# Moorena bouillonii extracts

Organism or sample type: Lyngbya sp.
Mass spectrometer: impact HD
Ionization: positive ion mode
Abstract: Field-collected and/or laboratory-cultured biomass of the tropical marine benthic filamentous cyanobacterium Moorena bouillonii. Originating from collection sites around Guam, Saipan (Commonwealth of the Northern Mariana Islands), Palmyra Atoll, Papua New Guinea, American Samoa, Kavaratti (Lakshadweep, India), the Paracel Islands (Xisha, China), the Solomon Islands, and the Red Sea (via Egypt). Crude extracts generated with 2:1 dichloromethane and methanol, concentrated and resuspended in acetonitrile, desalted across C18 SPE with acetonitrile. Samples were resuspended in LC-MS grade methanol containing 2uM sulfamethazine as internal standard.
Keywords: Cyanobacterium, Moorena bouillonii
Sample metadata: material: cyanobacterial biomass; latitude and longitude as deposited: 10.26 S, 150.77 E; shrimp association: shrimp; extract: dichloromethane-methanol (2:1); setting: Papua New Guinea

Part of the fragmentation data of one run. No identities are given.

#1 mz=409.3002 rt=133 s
85.0698	4
136.0508	51
137.0549	6
153.0788	12
168.0808	100
169.0841	10
185.1088	58
186.1115	7
297.2051	44
298.2083	8

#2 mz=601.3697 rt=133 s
100.0823	3
132.0759	3
152.0478	5
166.0648	2
196.1137	3
210.1313	88
211.1335	15
224.1480	100
225.1512	17
365.1485	3

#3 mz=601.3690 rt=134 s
100.0823	7
100.9940	2
152.0471	2
196.1130	2
210.1312	100
211.1347	15
224.1480	75
225.1516	12
365.1487	6

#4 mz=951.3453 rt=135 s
86.0660	16
156.0778	13
198.0386	31
226.0742	100
227.0769	14
502.2160	15
690.2801	19
915.3695	34
917.3715	14
951.3491	52

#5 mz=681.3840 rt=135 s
224.1514	4
225.1536	1
265.1270	4
315.1294	1
318.2305	2
353.1056	1
439.2254	13
623.3524	3
624.3495	2
681.3829	100

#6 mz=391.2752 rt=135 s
109.0744	10
119.0586	5
131.0601	9
149.0001	100
150.0045	21
167.0128	6
173.1113	6
345.1845	18
389.1885	6
391.2742	39

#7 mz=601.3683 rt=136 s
100.0831	5
100.9948	3
152.0467	3
196.1138	2
210.1313	100
211.1343	17
224.1479	73
225.1512	10
342.1789	2
365.1496	5

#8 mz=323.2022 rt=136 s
91.0236	100
92.0271	7
106.0375	6
166.0524	5
181.0805	24
182.0835	5
198.0397	12
198.1099	31
199.1124	7
323.2006	18

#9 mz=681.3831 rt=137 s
163.0531	2
224.1450	3
265.1288	3
345.1858	3
439.2239	9
440.2279	4
442.2314	2
621.3973	2
623.3537	5
681.3815	100

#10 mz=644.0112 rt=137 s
171.9856	9
180.0276	22
189.9959	18
198.0397	100
199.0433	17
200.0378	10
226.0733	74
227.0763	13
228.0775	6
345.1846	5

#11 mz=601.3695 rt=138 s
100.0827	7
100.9954	7
152.0473	3
161.0378	3
210.1312	100
211.1345	16
224.1479	90
225.1512	13
342.1826	4
365.1506	5

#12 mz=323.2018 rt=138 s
91.0235	100
92.0270	7
106.0375	8
120.0531	7
166.0565	6
181.0812	24
198.0402	10
198.1100	28
227.9472	4
323.1983	9

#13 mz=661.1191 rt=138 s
211.9826	11
436.1264	100
437.1311	21
438.1238	34
565.1172	8
625.1415	81
626.1452	26
627.1415	34
628.1377	8
661.1183	21

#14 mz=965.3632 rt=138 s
100.0829	100
101.0856	8
198.0399	9
226.0740	25
227.0758	6
704.2949	6
929.3815	21
930.3840	9
931.3855	9
965.3603	41

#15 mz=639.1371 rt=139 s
171.9845	10
180.0273	22
189.9973	19
198.0397	100
199.0414	10
224.1485	5
226.0731	74
227.0766	12
397.1776	9
637.3680	56

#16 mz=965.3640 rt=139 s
100.0829	100
101.0864	6
198.0399	10
226.0735	28
516.2352	4
704.2985	5
929.3837	17
930.3900	8
931.3813	9
965.3604	33

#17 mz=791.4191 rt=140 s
164.0851	100
192.0831	54
220.0798	41
310.1501	30
445.2209	65
501.2491	62
502.2536	30
600.3205	84
601.3232	32
791.4201	48

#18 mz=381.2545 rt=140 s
134.0718	56
135.0545	18
135.0759	5
164.0865	34
192.0826	35
193.0864	6
204.1219	4
220.0802	3
311.1773	4
381.2528	100

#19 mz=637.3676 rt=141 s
198.0392	18
224.1480	11
226.0726	15
365.1494	14
397.1764	31
398.1800	7
492.2542	6
524.2803	7
605.3408	7
637.3674	100

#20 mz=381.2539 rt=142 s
121.0366	4
134.0719	81
135.0567	24
135.0738	12
164.0856	49
165.0883	9
192.0840	39
204.1194	6
232.1160	4
381.2546	100

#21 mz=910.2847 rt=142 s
140.0826	39
196.0234	12
200.1096	27
210.0408	100
211.0446	12
214.0356	22
228.0527	48
399.1527	35
587.2171	11
623.1938	13

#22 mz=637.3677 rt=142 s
198.0399	8
224.1485	9
226.0729	6
365.1492	14
397.1765	35
398.1813	6
492.2531	6
524.2792	7
605.3407	10
637.3675	100

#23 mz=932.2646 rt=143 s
421.1355	21
438.1054	27
481.1582	35
836.2667	25
838.2641	11
896.2879	63
897.2911	29
898.2880	26
899.2888	11
932.2641	100

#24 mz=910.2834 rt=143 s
140.0828	40
196.0244	12
200.1095	27
210.0408	100
211.0440	11
214.0358	21
228.0527	50
399.1522	31
623.1949	12
850.2600	13

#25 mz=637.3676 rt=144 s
224.1486	10
283.1029	6
365.1495	14
397.1772	34
398.1807	7
492.2540	6
524.2806	8
605.3416	9
606.3445	4
637.3676	100

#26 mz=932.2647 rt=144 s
421.1355	21
438.1067	29
481.1580	34
637.3684	12
836.2668	27
896.2878	64
897.2923	28
898.2861	29
899.2914	11
932.2650	100

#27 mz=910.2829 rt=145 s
140.0829	45
182.0069	20
200.0194	23
200.1100	31
210.0408	100
214.0361	15
228.0530	61
399.1518	36
623.1959	13
850.2631	14

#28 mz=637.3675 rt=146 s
224.1480	10
283.1026	6
365.1492	14
397.1771	34
398.1803	7
492.2543	6
524.2805	8
605.3405	10
606.3435	4
637.3674	100

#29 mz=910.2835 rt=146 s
140.0828	51
182.0067	27
200.0191	35
200.1093	35
210.0406	100
228.0528	75
399.1522	42
623.1959	16
850.2604	21
852.2570	16

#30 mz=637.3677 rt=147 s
224.1482	11
269.0863	4
283.1028	5
365.1491	14
397.1768	36
398.1803	7
492.2546	5
524.2810	8
605.3405	10
637.3674	100

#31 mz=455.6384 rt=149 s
140.0829	60
171.9853	42
182.0073	67
189.9973	62
196.0241	59
200.0188	100
210.0403	34
214.0360	82
228.0524	30
399.1525	37

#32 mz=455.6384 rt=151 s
126.0655	42
140.0822	43
171.9852	40
182.0068	61
189.9975	53
196.0238	85
200.0192	87
214.0360	100
224.0578	38
385.1346	37

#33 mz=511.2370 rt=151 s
97.0717	27
196.1510	23
271.0449	10
282.1145	16
316.0684	19
380.2282	23
491.2103	11
493.2304	10
509.2205	20
511.2373	100

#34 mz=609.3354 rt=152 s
100.0827	6
152.0483	7
210.1311	100
224.1480	93
225.1499	8
378.2182	8
505.3232	7
545.3447	11
606.3444	11
609.3319	7

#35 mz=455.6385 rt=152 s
126.0659	45
140.0825	25
171.9859	31
182.0071	29
189.9972	43
196.0233	70
200.0194	41
214.0363	100
224.0570	35
385.1349	33

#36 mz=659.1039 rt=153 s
264.0518	10
382.0437	9
452.1233	100
453.1257	23
454.1204	32
623.1257	67
624.1269	26
625.1214	27
626.1270	6
659.1038	17

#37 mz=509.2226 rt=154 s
97.0713	47
140.0287	13
183.0387	13
184.0229	59
196.1510	49
314.0526	37
385.1293	19
411.1097	15
491.2121	33
509.2220	100

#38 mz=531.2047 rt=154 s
348.1643	2
402.2113	8
403.2157	2
404.1385	2
429.2234	7
446.1848	2
487.2140	38
488.2166	12
489.2265	12
531.2044	100

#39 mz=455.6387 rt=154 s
126.0654	45
170.0059	19
171.9850	30
189.9980	33
196.0241	86
214.0356	100
224.0567	34
242.0683	18
256.1393	18
385.1335	36

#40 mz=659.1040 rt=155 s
264.0530	9
382.0455	5
452.1223	100
453.1275	21
454.1199	36
455.1263	7
623.1254	77
624.1289	22
625.1236	32
659.1027	20

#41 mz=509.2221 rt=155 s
97.0716	41
166.0103	14
184.0229	69
196.1508	40
237.0900	13
314.0520	39
385.1286	20
411.1086	14
491.2110	39
509.2217	100

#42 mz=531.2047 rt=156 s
303.1398	2
402.2126	6
404.1377	3
414.2132	2
429.2238	8
430.2281	2
487.2138	39
488.2168	11
489.2181	5
531.2045	100

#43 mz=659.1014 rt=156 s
224.1478	8
264.0532	8
452.1223	100
453.1243	23
454.1194	34
623.1249	81
624.1298	29
625.1232	33
626.1263	10
659.1025	19

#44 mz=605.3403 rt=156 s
100.0828	5
224.1479	59
225.1508	35
251.0787	4
365.1491	51
366.1494	11
492.2542	10
493.2573	4
545.3425	11
605.3408	100

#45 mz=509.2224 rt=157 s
97.0716	41
166.0108	14
184.0230	70
196.1508	41
237.0902	13
314.0520	38
385.1289	20
411.1092	15
491.2113	37
509.2217	100

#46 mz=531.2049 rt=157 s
303.1393	2
402.2123	6
404.1376	3
414.2124	3
429.2248	9
430.2277	3
487.2139	38
488.2168	11
489.2148	5
531.2045	100

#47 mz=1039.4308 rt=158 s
531.2047	100
532.2074	28
533.2048	13
534.2059	2
637.3677	6
638.3708	2

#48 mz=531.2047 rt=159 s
347.1134	2
402.2122	7
404.1368	4
414.2135	3
429.2243	10
430.2278	3
487.2137	41
488.2163	12
489.2132	5
531.2044	100

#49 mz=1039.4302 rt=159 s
531.2045	100
532.2071	28
533.2044	12
534.2045	2
637.3669	11
638.3699	6

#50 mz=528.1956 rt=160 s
402.2127	8
404.1370	5
414.2118	4
429.2247	17
476.3326	4
487.2138	100
488.2164	18
489.2122	3
503.1771	3
509.2224	6

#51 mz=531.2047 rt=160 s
347.1129	2
402.2123	7
404.1370	4
414.2126	3
429.2245	10
430.2286	3
487.2137	41
488.2167	13
489.2126	4
531.2047	100

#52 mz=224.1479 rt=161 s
83.0179	10
98.0672	5
124.0485	37
125.0544	4
152.0484	100
153.0515	9
166.0632	8
168.0829	3
182.0975	9
224.1480	10

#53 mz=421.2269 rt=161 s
100.0829	4
114.1008	29
141.0649	4
146.9580	56
148.9993	5
203.0266	10
221.0391	31
321.1332	60
322.1384	10
421.2262	100

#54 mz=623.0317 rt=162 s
331.9443	12
393.9639	21
413.9703	14
415.9663	13
455.9835	17
475.9899	21
477.9857	36
540.0045	90
558.0142	30
623.0315	100

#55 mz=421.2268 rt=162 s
114.1002	31
146.9582	43
148.9991	6
203.0260	14
221.0390	32
295.1394	5
321.1336	67
322.1368	13
419.2745	4
421.2255	100

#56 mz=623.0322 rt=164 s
331.9442	9
393.9640	18
413.9710	11
415.9659	10
455.9835	14
475.9897	17
477.9857	32
540.0046	82
558.0151	27
623.0314	100

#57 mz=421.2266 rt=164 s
100.0826	8
114.1003	39
146.9580	49
149.0001	11
203.0256	11
221.0386	32
283.0827	9
321.1343	60
392.1884	14
421.2271	100

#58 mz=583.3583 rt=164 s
152.0468	3
210.1306	3
224.1480	100
225.1511	16
292.0746	4
384.1884	4
427.2331	5
471.2240	23
472.2266	5
565.1807	3

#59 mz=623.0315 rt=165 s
331.9443	10
393.9642	18
413.9707	12
415.9669	11
455.9827	15
475.9899	18
477.9857	30
540.0040	86
558.0148	27
623.0312	100

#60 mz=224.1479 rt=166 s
83.0164	7
98.0690	5
124.0495	19
152.0473	100
153.0495	8
166.0656	21
182.0994	8
208.9937	4
224.1471	15

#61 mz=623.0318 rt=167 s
331.9434	11
393.9634	20
413.9710	13
415.9658	13
455.9825	17
475.9895	18
477.9850	33
540.0037	86
558.0145	31
623.0315	100

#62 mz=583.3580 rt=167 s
152.0475	3
210.1314	2
224.1480	100
225.1511	15
292.0734	2
427.2340	2
471.2254	11
472.2258	4

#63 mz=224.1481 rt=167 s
83.0170	6
122.0700	4
124.0503	27
125.0548	5
138.0675	5
152.0470	100
153.0527	7
166.0653	8
182.0986	11
224.1458	17

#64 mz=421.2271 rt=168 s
100.0830	18
114.0996	100
146.9583	36
148.9996	25
203.0263	15
221.0370	24
321.1320	49
349.2245	12
392.1844	11
421.2262	89

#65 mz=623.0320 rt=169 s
393.9640	18
413.9699	11
415.9670	10
455.9840	16
475.9900	19
477.9864	32
540.0042	81
541.0066	10
558.0149	26
623.0319	100

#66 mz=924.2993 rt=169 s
140.0828	38
196.0237	26
200.1096	30
214.0356	27
224.0575	100
225.0605	12
242.0694	52
399.1521	30
587.2172	10
623.1951	14

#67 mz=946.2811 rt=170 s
421.1349	28
452.1224	40
454.1209	15
481.1586	41
850.2831	26
852.2803	12
910.3036	68
911.3077	29
912.3026	31
946.2794	100

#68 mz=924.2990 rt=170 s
140.0829	38
196.0243	26
200.1096	28
214.0362	31
224.0575	100
225.0611	13
242.0692	51
399.1515	31
623.1958	14
864.2737	12

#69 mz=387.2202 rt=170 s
67.0207	3
114.0638	3
132.0775	9
133.0778	3
149.0006	5
283.2510	20
351.2420	39
352.2438	8
385.2072	3
387.2188	100

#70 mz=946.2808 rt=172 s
421.1351	23
452.1230	34
481.1581	35
581.1146	12
850.2817	28
852.2797	12
910.3046	65
911.3068	30
912.3029	30
946.2806	100

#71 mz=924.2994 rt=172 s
140.0828	39
196.0235	29
200.1096	29
214.0360	31
224.0574	100
225.0609	12
242.0696	55
399.1517	30
623.1981	14
864.2763	11

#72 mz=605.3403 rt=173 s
224.1485	22
225.1513	8
251.0746	4
364.2017	4
365.1502	47
366.1520	11
492.2535	10
493.2599	4
602.3760	5
605.3395	100

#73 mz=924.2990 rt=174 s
140.0826	39
196.0240	37
200.1097	32
214.0359	37
224.0574	100
225.0614	14
242.0695	52
399.1510	28
625.1967	11
866.2732	11

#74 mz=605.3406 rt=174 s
224.1485	18
225.1519	8
246.1301	4
364.1978	3
365.1490	38
366.1516	7
492.2531	12
493.2585	4
602.3760	6
605.3406	100

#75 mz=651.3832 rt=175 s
224.1476	9
283.1027	5
365.1503	9
397.1764	22
398.1794	5
411.1941	6
492.2548	5
524.2798	9
619.3558	11
651.3830	100

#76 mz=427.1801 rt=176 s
107.0568	2
109.0733	1
121.0736	2
395.1512	18
396.1559	3
397.1503	5
409.1685	14
410.1735	2
411.1675	3
427.1800	100

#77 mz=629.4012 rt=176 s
152.0480	4
210.1314	32
211.1345	5
224.1480	100
225.1512	15

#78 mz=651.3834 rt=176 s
224.1483	10
283.1033	5
365.1488	11
397.1767	25
398.1800	5
411.1931	10
492.2538	6
524.2798	10
619.3559	9
651.3831	100

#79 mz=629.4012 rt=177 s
152.0477	4
210.1313	35
211.1342	5
224.1480	100
225.1514	15

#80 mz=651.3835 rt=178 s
224.1484	9
365.1497	11
379.1649	6
397.1769	26
398.1802	5
411.1927	12
492.2539	6
524.2802	10
619.3568	10
651.3832	100

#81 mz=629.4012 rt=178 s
152.0476	4
210.1313	49
211.1346	7
224.1480	100
225.1512	16

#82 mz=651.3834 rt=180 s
224.1481	6
297.1195	5
365.1489	6
379.1649	9
397.1770	17
411.1928	23
492.2533	7
524.2806	12
619.3563	9
651.3835	100

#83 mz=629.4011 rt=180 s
152.0480	4
210.1313	100
211.1344	14
224.1480	67
225.1512	10

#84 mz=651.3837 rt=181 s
224.1486	6
365.1492	6
379.1658	9
397.1773	16
411.1932	25
412.1966	6
492.2540	7
524.2808	12
619.3569	9
651.3834	100

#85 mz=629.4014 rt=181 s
152.0478	5
210.1313	100
211.1345	14
224.1480	88
225.1511	13

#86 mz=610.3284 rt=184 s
224.1477	6
274.0978	6
318.0905	18
453.2496	39
454.2543	11
465.2138	9
497.2408	94
498.2446	30
499.2419	8
610.3278	100

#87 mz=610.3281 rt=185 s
274.0983	6
318.0907	19
431.1799	6
453.2503	40
454.2529	12
465.2150	8
497.2413	97
498.2444	30
499.2429	7
610.3278	100

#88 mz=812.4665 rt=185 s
116.0432	30
256.1767	55
331.1383	13
359.1339	46
360.1378	10
444.1903	100
445.1927	27
446.1906	8
557.2767	16
812.4676	10

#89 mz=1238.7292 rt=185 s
497.2415	4
610.3282	100
611.3309	35
612.3310	10
651.3835	18
652.3865	9
653.3886	2

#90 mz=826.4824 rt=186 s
156.0793	53
213.1422	26
256.1767	41
359.1342	28
383.2830	100
384.2863	25
444.1901	63
445.1931	17
571.2928	37
826.4816	20

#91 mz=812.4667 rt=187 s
116.0435	30
256.1765	55
257.1805	9
331.1374	16
359.1339	44
360.1375	10
444.1904	100
445.1928	28
557.2763	16
812.4658	10

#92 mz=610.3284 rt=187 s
210.1318	7
224.1482	8
318.0904	16
453.2510	40
454.2533	8
465.2165	8
497.2411	100
498.2436	30
607.3444	6
610.3282	98

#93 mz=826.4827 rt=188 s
116.0436	19
156.0794	55
213.1425	26
256.1769	41
359.1345	30
383.2832	100
384.2865	25
444.1904	65
571.2938	36
826.4816	21

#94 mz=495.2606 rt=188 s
97.0352	31
127.0067	23
155.0045	21
164.0854	15
211.1151	20
212.0677	100
268.0978	74
467.2636	60
468.2684	21
495.2596	17

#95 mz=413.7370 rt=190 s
100.0830	100
116.0437	45
121.0379	22
123.0909	20
182.0436	48
256.1770	25
331.1380	28
338.1989	16
359.1346	19
383.2831	33

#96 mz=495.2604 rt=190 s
97.0350	31
127.0065	27
155.0047	30
211.1152	23
212.0677	100
268.0978	79
382.1718	20
456.1356	30
467.2643	75
468.2660	21

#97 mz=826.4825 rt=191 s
116.0435	19
156.0795	55
213.1427	25
256.1768	40
359.1342	30
383.2834	100
384.2868	24
444.1904	64
571.2937	34
826.4813	18

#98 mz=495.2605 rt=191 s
97.0350	37
127.0069	24
155.0048	19
164.0856	20
211.1148	21
212.0678	100
268.0981	86
467.2643	68
468.2684	23
495.2611	22

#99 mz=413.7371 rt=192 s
100.0830	100
116.0434	39
121.0388	23
123.0907	22
182.0438	37
256.1762	27
331.1378	31
341.2333	16
359.1350	22
383.2837	30

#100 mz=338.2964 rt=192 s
71.0519	23
81.0386	28
88.0815	100
95.0543	31
121.0735	22
156.1155	18
170.1344	30
254.2327	20
256.2492	27
338.2951	33

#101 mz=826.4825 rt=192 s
116.0435	19
156.0794	56
213.1425	27
256.1768	45
359.1343	30
383.2831	100
384.2864	25
444.1903	66
571.2930	35
826.4812	18

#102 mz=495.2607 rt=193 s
97.0354	39
127.0069	29
155.0051	28
211.1143	19
212.0679	100
268.0983	84
456.1344	16
467.2634	63
468.2690	21
495.2603	17

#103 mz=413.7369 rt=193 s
100.0826	100
116.0440	46
121.0377	30
123.0907	20
182.0429	47
256.1760	23
310.1682	28
331.1376	38
359.1334	19
383.2838	25

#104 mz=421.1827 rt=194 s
114.1000	8
293.1252	3
295.1397	2
385.2049	34
386.2077	7
387.2026	8
419.2705	100
421.1815	15

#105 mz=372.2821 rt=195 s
95.0551	4
105.0412	100
106.0450	5
109.0741	5
121.0385	6
121.0746	6
122.0700	29
133.0778	4
148.0522	7
283.2518	4

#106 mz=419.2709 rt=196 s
114.1004	4
155.0445	1
171.0416	1
290.2345	1
293.1229	4
333.1570	1
385.2038	10
386.2056	1
387.2022	1
419.2706	100

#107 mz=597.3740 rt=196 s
100.0822	3
152.0476	4
167.0733	2
210.1313	100
211.1348	12
224.1479	94
225.1509	18

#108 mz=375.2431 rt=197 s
81.0380	2
100.0847	3
105.0410	18
106.0437	6
107.0573	2
109.0726	4
122.0721	2
276.1812	3
304.2141	2
375.2423	100

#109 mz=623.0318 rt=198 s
331.9436	9
393.9638	16
413.9707	10
415.9658	12
455.9830	16
475.9901	18
477.9861	30
540.0043	85
558.0148	27
623.0312	100

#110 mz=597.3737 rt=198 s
152.0470	4
167.0737	2
210.1313	100
211.1356	12
224.1482	94
225.1513	14

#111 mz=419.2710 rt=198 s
100.0827	1
114.1009	5
293.1255	4
297.2676	1
333.1658	1
385.2043	15
386.2045	2
387.2005	2
417.2589	2
419.2711	100

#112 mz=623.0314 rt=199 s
331.9439	11
393.9637	20
413.9711	13
415.9674	13
455.9829	19
475.9898	19
477.9851	33
540.0040	92
558.0150	28
623.0314	100

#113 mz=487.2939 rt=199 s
263.0332	41
264.0369	5
319.0990	69
320.1027	14
375.1645	100
376.1682	22
377.1703	4
430.1492	4
431.2288	9
432.2322	4

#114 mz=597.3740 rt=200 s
152.0469	3
167.0732	2
210.1315	100
211.1353	14
224.1479	92
225.1513	12

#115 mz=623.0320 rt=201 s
331.9436	11
393.9635	20
413.9707	12
415.9666	12
455.9832	17
475.9902	19
477.9854	35
540.0046	91
558.0149	28
623.0319	100

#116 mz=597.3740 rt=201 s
152.0467	4
167.0732	2
210.1313	100
211.1344	13
224.1479	89
225.1512	14

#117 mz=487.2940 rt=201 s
263.0334	44
264.0365	5
319.0989	83
320.1018	15
375.1642	100
376.1670	27
393.1769	5
430.1490	12
431.1529	5
431.2303	11

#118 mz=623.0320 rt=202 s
393.9648	21
413.9705	15
415.9654	12
455.9829	18
475.9894	21
477.9853	37
540.0042	93
558.0145	32
620.3593	13
623.0315	100
